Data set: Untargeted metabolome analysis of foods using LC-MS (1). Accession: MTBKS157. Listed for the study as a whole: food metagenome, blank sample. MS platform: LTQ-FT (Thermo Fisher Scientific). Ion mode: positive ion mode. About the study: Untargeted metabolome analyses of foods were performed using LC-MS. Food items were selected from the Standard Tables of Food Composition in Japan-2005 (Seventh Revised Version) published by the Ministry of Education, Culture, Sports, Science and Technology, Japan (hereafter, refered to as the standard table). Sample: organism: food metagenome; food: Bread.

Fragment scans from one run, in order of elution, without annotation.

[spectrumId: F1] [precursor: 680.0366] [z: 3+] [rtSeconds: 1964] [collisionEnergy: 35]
m/z	Relative intensity
444.2563	0.09
569.7030	0.10
627.0494	0.29
630.4144	0.39
636.4765	0.73
640.7063	0.11
661.7849	0.11
662.8570	0.13
665.6402	0.19
669.0422	0.35
787.2926	0.10
795.9902	0.24
796.7574	0.41
798.2203	0.77
852.7888	0.10
853.7137	0.20
862.3087	0.35
888.2117	0.17
897.0366	0.28
897.8216	0.19
953.8471	1.00
954.6860	0.23
1856.2341	0.09
1937.2316	0.36
1939.0819	0.21
1956.4110	0.24
1981.1080	0.27
1997.1656	0.19
//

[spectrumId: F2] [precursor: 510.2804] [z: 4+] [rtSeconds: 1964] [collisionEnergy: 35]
m/z	Relative intensity
316.2358	0.01
477.6395	0.01
499.1656	0.02
501.8923	0.04
532.7104	0.03
569.1050	0.02
592.7734	0.01
598.6373	0.06
599.3273	0.02
627.0644	0.03
630.2478	0.09
630.8995	0.06
636.4345	1.00
637.9380	0.03
674.4809	0.02
796.0538	0.05
796.7491	0.04
852.8858	0.02
1930.5011	0.01
1940.1788	0.01
1981.8278	0.02
1996.5052	0.13
1998.0646	0.02
//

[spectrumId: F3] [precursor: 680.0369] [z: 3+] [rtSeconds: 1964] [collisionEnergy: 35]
m/z	Relative intensity
626.6065	0.16
630.2580	0.29
636.2586	0.62
661.1572	0.12
661.8231	0.13
665.4971	0.27
668.7258	0.23
795.9842	0.31
796.5843	0.24
797.9281	0.47
798.7308	0.26
853.1971	0.17
854.1622	0.22
862.1966	0.25
888.2011	0.10
897.0059	0.18
897.6271	0.13
945.5279	0.11
953.8256	0.81
1927.4655	0.13
1934.8871	0.23
1938.5426	0.39
1952.1764	0.54
1958.1053	1.00
1985.6876	0.21
1986.9885	0.13
1988.0349	0.15
1991.8977	0.15
//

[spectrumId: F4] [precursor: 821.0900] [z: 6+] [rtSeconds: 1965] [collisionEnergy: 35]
m/z	Relative intensity
780.6135	0.04
795.6161	0.04
801.7866	0.04
802.4251	0.15
866.0445	0.06
911.0615	0.06
936.6972	0.13
939.9980	0.05
959.3121	0.04
962.2172	1.00
963.1392	0.04
1913.3401	0.04
1942.4039	0.08
1945.0697	0.04
1954.6185	0.11
1956.1571	0.06
1965.6052	0.27
1971.7482	0.07
1972.7885	0.03
1976.6368	0.06
1977.8290	0.17
1981.6771	0.07
1982.6731	0.12
1983.9332	0.12
1991.5192	0.04
1992.2040	0.07
1994.9467	0.15
1997.3884	0.09
//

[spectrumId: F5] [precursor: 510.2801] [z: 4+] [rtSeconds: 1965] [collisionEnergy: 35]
m/z	Relative intensity
316.2753	0.01
473.7830	0.01
494.0307	0.01
500.0968	0.02
501.5598	0.02
531.1158	0.01
532.4676	0.02
568.9709	0.01
592.5810	0.02
598.5801	0.08
626.9634	0.03
630.3875	0.17
636.2983	1.00
637.9717	0.01
674.4329	0.01
796.3470	0.09
1848.6594	0.04
1894.4288	0.02
1956.1804	0.01
1961.6051	0.02
1974.4612	0.06
1999.8191	0.05
//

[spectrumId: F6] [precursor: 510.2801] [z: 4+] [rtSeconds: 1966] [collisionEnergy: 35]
m/z	Relative intensity
499.9228	0.02
501.7745	0.07
532.7484	0.03
569.2022	0.01
592.9172	0.01
598.7486	0.07
626.9545	0.03
630.4811	0.12
635.8194	0.01
636.4847	1.00
787.9066	0.01
796.2824	0.07
797.0252	0.02
1887.2255	0.06
1889.2155	0.03
1938.9745	0.01
1970.3707	0.01
1992.4197	0.03
//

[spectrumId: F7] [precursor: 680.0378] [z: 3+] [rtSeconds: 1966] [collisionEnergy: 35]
m/z	Relative intensity
444.2234	0.11
598.5072	0.15
621.1732	0.08
626.9410	0.14
630.2681	0.30
636.3099	0.64
640.9092	0.07
643.9218	0.10
662.3084	0.17
665.9926	0.14
668.9582	0.14
758.8417	0.07
783.5152	0.10
787.3848	0.10
793.2458	0.14
796.2445	0.58
797.3613	0.15
798.3329	0.81
852.8024	0.07
853.7226	0.21
862.3504	0.36
888.3152	0.14
897.2427	0.39
953.8223	1.00
1896.2126	0.09
1932.9817	0.20
1965.6619	0.70
1989.6788	0.21
//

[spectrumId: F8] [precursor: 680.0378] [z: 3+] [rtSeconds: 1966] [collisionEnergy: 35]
m/z	Relative intensity
569.4740	0.18
626.9952	0.15
630.4328	0.51
636.4493	0.54
658.9495	0.17
662.2482	0.18
663.2805	0.21
665.6481	0.17
669.1086	0.53
759.1979	0.13
787.1265	0.15
796.2534	0.59
797.1791	0.20
798.2681	1.00
799.2811	0.14
852.7356	0.13
853.7026	0.32
854.6837	0.14
859.3326	0.24
862.3238	0.41
888.0483	0.20
896.9470	0.14
897.8870	0.31
953.8107	0.96
954.6675	0.51
1932.5328	0.14
1942.9362	0.17
1975.5585	0.34
//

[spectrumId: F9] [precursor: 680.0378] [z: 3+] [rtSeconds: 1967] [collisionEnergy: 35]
m/z	Relative intensity
444.3270	0.13
626.8395	0.14
630.4319	0.38
636.3095	0.49
637.0790	0.15
640.7358	0.22
645.0629	0.15
663.4019	0.10
669.2553	0.27
759.1682	0.12
796.2795	0.64
797.2530	0.23
798.2827	0.74
799.2589	0.21
853.0794	0.22
853.9411	0.25
859.6459	0.23
862.7051	0.19
888.8007	0.10
897.3748	0.41
898.0714	0.10
953.8408	0.90
954.8536	0.35
1965.0115	0.62
1968.9623	0.12
1980.3971	0.10
1983.9773	1.00
1989.3346	0.22
//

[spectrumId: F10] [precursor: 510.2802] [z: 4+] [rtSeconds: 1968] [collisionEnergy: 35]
m/z	Relative intensity
493.8161	0.01
499.5087	0.01
501.6793	0.05
532.6219	0.02
568.9199	0.01
592.5887	0.01
598.6463	0.08
626.9462	0.03
630.4080	0.18
636.2378	1.00
637.0700	0.03
637.8196	0.02
674.6072	0.03
739.7272	0.02
796.0289	0.07
796.6794	0.04
852.8307	0.02
1851.5248	0.01
1921.3654	0.01
1926.5101	0.07
1944.9794	0.01
1950.8313	0.01
1958.6957	0.02
1965.6263	0.02
1985.0240	0.02
1988.7228	0.04
1994.1481	0.01
1997.2200	0.07
//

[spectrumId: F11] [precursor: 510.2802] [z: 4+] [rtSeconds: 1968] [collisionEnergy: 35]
m/z	Relative intensity
494.0561	0.02
499.7427	0.01
501.6997	0.02
531.4601	0.02
532.4987	0.02
569.1592	0.02
598.7433	0.07
621.3015	0.01
627.2049	0.03
630.4120	0.18
631.3488	0.03
636.4487	1.00
637.5798	0.03
638.7458	0.02
674.4992	0.03
796.2965	0.08
796.9905	0.03
852.6006	0.01
1957.2904	0.03
1959.0588	0.02
1974.3309	0.02
1981.5408	0.01
1982.9730	0.02
1986.9906	0.02
1988.4347	0.01
1989.4758	0.03
1995.3851	0.04
1998.7551	0.04
//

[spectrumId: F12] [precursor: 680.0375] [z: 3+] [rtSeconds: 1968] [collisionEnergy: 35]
m/z	Relative intensity
630.3904	0.25
636.4269	0.64
640.5288	0.20
644.8153	0.09
647.8381	0.14
665.6295	0.37
668.6727	0.26
759.0707	0.11
796.3241	0.31
797.1957	0.34
798.3358	0.48
799.1315	0.10
852.9505	0.12
853.7983	0.16
859.4399	0.15
862.3647	0.41
897.3244	0.41
945.0247	0.10
953.5686	0.48
954.1872	1.00
1901.2385	0.15
1936.3030	0.17
1943.3116	0.15
1972.5519	0.21
1981.2483	0.30
1982.6057	0.13
1995.8517	0.34
1999.3303	0.26
//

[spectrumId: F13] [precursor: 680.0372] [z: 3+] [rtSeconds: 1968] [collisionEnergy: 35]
m/z	Relative intensity
316.2732	0.07
444.2341	0.08
531.2622	0.10
598.4119	0.10
626.9973	0.19
630.3878	0.31
636.2454	0.54
640.6652	0.09
663.1130	0.14
665.4132	0.15
668.8563	0.16
792.9245	0.13
796.2592	0.53
797.3062	0.14
798.3132	0.60
853.2529	0.21
854.0964	0.09
859.2090	0.10
862.1409	0.25
888.2292	0.09
897.1845	0.21
944.8718	0.07
946.0095	0.10
953.7680	1.00
1870.8888	0.07
1957.8326	0.07
1975.1605	0.13
1987.7089	0.21
//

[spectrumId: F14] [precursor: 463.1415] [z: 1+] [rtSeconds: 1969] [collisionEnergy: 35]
m/z	Relative intensity
215.0316	0.02
271.1197	0.10
289.0938	0.13
325.7502	0.01
329.7515	0.01
339.7071	0.02
341.1482	0.01
345.1372	0.21
346.0898	0.02
363.1793	1.00
364.2502	0.09
370.9857	0.01
382.2242	0.01
389.1042	0.07
427.8923	0.04
433.9517	0.02
441.8597	0.02
443.1753	0.01
445.2061	0.45
446.1751	0.07
449.4586	0.02
451.0497	0.03
452.3248	0.02
452.9920	0.02
453.8421	0.02
//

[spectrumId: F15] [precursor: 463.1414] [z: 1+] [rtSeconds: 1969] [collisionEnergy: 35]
m/z	Relative intensity
188.9004	0.02
265.2798	0.02
271.0960	0.04
289.2105	0.14
315.1371	0.02
321.9867	0.02
333.0402	0.01
340.9072	0.03
345.2466	0.33
346.0295	0.01
351.7177	0.02
363.2159	1.00
364.3029	0.05
388.8107	0.03
391.4195	0.03
423.3446	0.03
429.2242	0.06
431.7158	0.03
445.2893	0.51
448.7901	0.04
451.8673	0.07
453.1336	0.11
454.4830	0.15
457.2331	0.04
457.8735	0.03
//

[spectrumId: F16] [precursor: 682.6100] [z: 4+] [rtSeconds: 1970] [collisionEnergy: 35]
m/z	Relative intensity
338.2853	0.12
487.1281	0.08
519.5966	0.06
530.0346	0.44
557.2844	0.05
637.5878	0.05
645.6691	0.08
664.2031	0.07
666.6198	0.13
672.1589	0.05
730.2487	0.27
731.0278	0.05
772.6552	0.05
791.5769	0.08
792.6071	0.04
797.5309	1.00
835.2328	0.72
836.0809	0.06
860.5474	0.10
1058.5076	0.20
1059.6233	0.09
1907.8171	0.09
1918.8209	0.19
1924.4384	0.05
1947.6017	0.25
1966.9757	0.05
1990.2233	0.07
1996.9730	0.05
//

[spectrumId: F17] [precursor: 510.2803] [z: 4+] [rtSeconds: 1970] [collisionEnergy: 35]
m/z	Relative intensity
477.3976	0.01
498.4468	0.01
501.8746	0.05
531.2170	0.02
532.4973	0.02
569.6147	0.01
592.5590	0.01
598.7711	0.10
621.8403	0.01
627.1266	0.03
630.5554	0.17
636.1066	0.44
636.7347	1.00
638.8860	0.02
640.0566	0.01
641.0300	0.01
674.5266	0.02
675.2172	0.01
796.2802	0.09
797.1360	0.02
852.8486	0.01
1884.8479	0.02
1933.4382	0.01
1971.5785	0.01
1982.3376	0.01
1987.8060	0.08
//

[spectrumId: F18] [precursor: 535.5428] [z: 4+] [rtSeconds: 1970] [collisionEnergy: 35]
m/z	Relative intensity
489.8151	0.06
493.6545	0.03
505.8967	0.03
516.7446	0.03
517.9193	0.03
518.9850	0.05
523.2881	0.06
526.6929	0.08
547.7575	0.03
577.1976	0.04
602.8810	0.26
615.0438	0.18
628.9286	0.03
632.1104	0.04
636.1313	0.06
640.6699	0.10
646.7325	0.06
650.3330	0.04
652.0923	0.03
652.7603	1.00
658.3067	0.03
664.2241	0.06
674.2281	0.10
1946.2019	0.09
1971.3456	0.04
1978.6663	0.07
1985.2985	0.05
1992.4633	0.07
//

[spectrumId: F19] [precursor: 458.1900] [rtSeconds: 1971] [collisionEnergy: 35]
m/z	Relative intensity
285.7283	0.02
327.0865	0.02
364.2076	0.02
373.1154	0.02
378.9142	0.03
388.1442	0.05
390.9750	0.02
393.4087	0.06
403.9221	0.03
405.2545	0.12
413.0328	0.06
416.1231	0.03
423.0980	1.00
423.7907	0.02
430.9812	0.07
435.6800	0.03
438.1961	0.09
439.1870	0.07
440.4872	0.16
441.1929	0.13
442.0409	0.02
443.2922	0.04
444.0531	0.08
445.8210	0.03
447.0220	0.17
448.0603	0.04
449.2800	0.36
450.3596	0.03
//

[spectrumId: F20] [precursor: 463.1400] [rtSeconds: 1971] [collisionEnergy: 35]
m/z	Relative intensity
215.0235	0.01
271.1422	0.04
289.1042	0.17
315.1089	0.02
339.8151	0.01
345.1850	0.16
363.1924	1.00
364.3566	0.03
389.2577	0.10
432.2540	0.01
434.0376	0.03
435.2909	0.02
439.2697	0.03
445.2066	0.41
446.2450	0.04
449.0651	0.01
452.1979	0.01
453.1044	0.02
454.1049	0.03
455.1504	0.01
455.8812	0.02
456.6775	0.01
//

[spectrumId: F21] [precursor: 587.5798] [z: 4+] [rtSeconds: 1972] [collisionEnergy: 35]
m/z	Relative intensity
431.9498	0.06
455.2292	0.08
550.1475	0.07
551.1899	0.11
555.2391	0.53
566.7513	0.06
569.0641	0.06
570.0365	0.08
572.2363	0.07
574.8115	0.15
575.5160	0.07
576.7041	0.15
620.6216	0.25
647.0601	0.06
658.7243	0.15
701.6436	0.18
702.3692	0.12
733.9658	0.12
734.6339	0.10
739.5269	0.27
740.2006	1.00
1910.0907	0.08
1915.6525	0.05
1968.4698	0.06
1972.5511	0.06
1976.3961	0.10
1988.9015	0.06
1995.2507	0.13
//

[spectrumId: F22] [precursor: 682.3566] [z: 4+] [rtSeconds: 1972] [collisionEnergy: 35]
m/z	Relative intensity
338.3346	0.08
486.9729	0.08
519.6813	0.07
530.0937	0.41
661.5616	0.08
665.8312	0.09
666.5653	0.07
669.3183	0.08
670.1417	0.07
671.5594	0.08
730.0961	0.16
791.4064	0.07
797.5006	1.00
798.3624	0.11
835.2443	0.50
836.0681	0.11
853.4733	0.09
860.7358	0.17
1058.7002	0.13
1059.7373	0.09
1886.2872	0.08
1904.5564	0.06
1918.7634	0.11
1957.1080	0.24
1970.5437	0.09
1983.6443	0.07
1985.0179	0.13
1987.2777	0.06
//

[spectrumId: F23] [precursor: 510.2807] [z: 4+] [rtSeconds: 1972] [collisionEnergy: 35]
m/z	Relative intensity
477.4763	0.01
494.0720	0.01
501.7559	0.03
532.7847	0.02
568.9937	0.02
598.7592	0.11
627.2531	0.02
630.7369	0.14
635.8441	0.08
636.4922	1.00
637.9476	0.02
638.7932	0.01
639.5740	0.01
641.4106	0.01
674.7141	0.01
796.3452	0.06
797.1418	0.02
852.8118	0.02
1883.1364	0.02
1931.1321	0.08
1936.0979	0.01
1940.5406	0.01
1977.3373	0.04
1982.4347	0.08
1983.2699	0.02
1984.8069	0.03
1986.8528	0.06
//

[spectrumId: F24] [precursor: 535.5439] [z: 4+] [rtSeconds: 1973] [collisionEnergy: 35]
m/z	Relative intensity
433.8879	0.03
480.7318	0.03
517.3895	0.02
518.4177	0.04
519.3271	0.03
524.4656	0.03
526.2929	0.03
526.9727	0.14
528.8895	0.03
547.9451	0.02
577.1547	0.03
602.9828	0.18
615.0964	0.22
626.8787	0.03
636.4034	0.05
637.5301	0.02
640.6119	0.09
646.6679	0.07
650.1824	0.04
652.7496	1.00
658.1497	0.03
664.3560	0.06
674.3093	0.09
1894.8850	0.03
1910.6097	0.04
1942.1310	0.04
1982.6409	0.08
1999.3951	0.09
//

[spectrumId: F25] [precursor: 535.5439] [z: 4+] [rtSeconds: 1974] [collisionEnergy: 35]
m/z	Relative intensity
489.8029	0.03
494.6227	0.02
517.1125	0.02
518.7260	0.04
522.6229	0.03
526.8979	0.07
547.9066	0.03
576.8962	0.05
601.9738	0.03
602.8911	0.11
614.9536	0.16
631.9706	0.03
636.1917	0.08
640.6538	0.05
646.3643	0.03
646.9672	0.03
650.1553	0.04
652.6479	1.00
657.9685	0.03
664.3270	0.04
674.2974	0.08
1932.4388	0.02
1934.5114	0.04
1938.6058	0.08
1987.2990	0.04
1993.3752	0.02
1994.9602	0.03
1999.7722	0.04
//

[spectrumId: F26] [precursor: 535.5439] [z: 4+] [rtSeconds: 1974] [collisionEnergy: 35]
m/z	Relative intensity
420.6087	0.03
480.8652	0.09
489.8289	0.04
519.4363	0.03
522.5447	0.07
526.8365	0.08
598.5546	0.05
602.9725	0.18
614.9692	0.13
630.3860	0.05
631.4849	0.05
636.3043	0.06
640.5080	0.09
647.2045	0.03
649.8685	0.04
652.7937	1.00
653.9533	0.04
674.4988	0.11
681.7702	0.04
732.6367	0.03
1757.1886	0.08
1940.3019	0.04
1948.6696	0.03
1950.8243	0.13
1966.7638	0.43
1978.2859	0.09
1995.0575	0.03
1998.2172	0.18
//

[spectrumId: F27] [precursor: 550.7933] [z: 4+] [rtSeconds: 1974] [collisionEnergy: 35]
m/z	Relative intensity
513.7831	0.13
530.4604	0.07
533.2551	0.21
537.6602	0.29
538.6673	0.14
539.5988	0.12
540.9816	0.09
541.9553	0.27
620.3217	0.07
622.0038	0.08
634.1353	0.08
640.3289	0.11
646.6052	0.14
652.5338	0.10
659.9447	0.07
662.2717	0.13
666.1808	0.22
672.3240	0.22
678.1578	0.23
684.2430	0.95
690.2252	1.00
751.0452	0.10
768.3510	0.08
877.4409	0.09
1938.9957	0.15
1970.5580	0.53
1974.1698	0.08
1996.4407	0.18
//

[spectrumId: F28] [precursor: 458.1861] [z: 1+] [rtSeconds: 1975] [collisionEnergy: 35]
m/z	Relative intensity
173.1491	0.01
195.2007	0.02
199.0661	0.01
246.1382	0.01
268.2872	0.01
306.7775	0.01
320.0323	0.02
327.9998	0.01
357.2556	0.02
366.1695	0.03
373.2441	0.03
381.3912	0.03
388.2870	0.02
389.0005	0.04
403.1601	0.01
405.1974	0.09
408.3470	0.05
409.1259	0.01
415.8691	0.02
423.1638	1.00
431.5134	0.02
439.1417	0.02
440.8697	0.18
447.5412	0.02
448.4260	0.11
449.3925	0.07
//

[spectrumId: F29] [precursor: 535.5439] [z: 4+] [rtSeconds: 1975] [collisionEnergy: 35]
m/z	Relative intensity
480.9131	0.03
507.3746	0.02
517.8970	0.04
523.7053	0.03
526.8154	0.09
602.8975	0.15
603.5263	0.05
614.9964	0.16
618.7413	0.03
626.9057	0.03
636.4919	0.10
640.7017	0.12
646.8077	0.04
652.8292	1.00
664.0196	0.04
664.7430	0.08
674.3757	0.12
675.2113	0.03
796.1887	0.06
853.2691	0.03
1955.5118	0.06
1960.3492	0.05
1967.4421	0.04
1971.4392	0.04
1981.7655	0.03
1991.5515	0.03
1994.7096	0.05
1998.9368	0.97
//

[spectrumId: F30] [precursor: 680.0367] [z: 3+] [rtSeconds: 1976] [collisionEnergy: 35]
m/z	Relative intensity
444.4229	0.11
569.5095	0.11
627.0130	0.13
630.3114	0.21
636.6767	0.54
640.8484	0.37
644.9440	0.53
668.6635	0.10
753.3841	0.14
759.2979	0.67
791.8254	0.17
796.2762	0.36
797.2700	0.83
798.0015	0.90
798.8727	0.37
852.9921	0.12
853.8195	0.33
854.8458	0.10
859.1093	0.27
859.7790	1.00
862.3295	0.27
878.5479	0.14
888.2892	0.10
897.2842	0.32
953.6393	0.50
954.3873	0.62
1857.1331	0.17
1989.1788	0.12
//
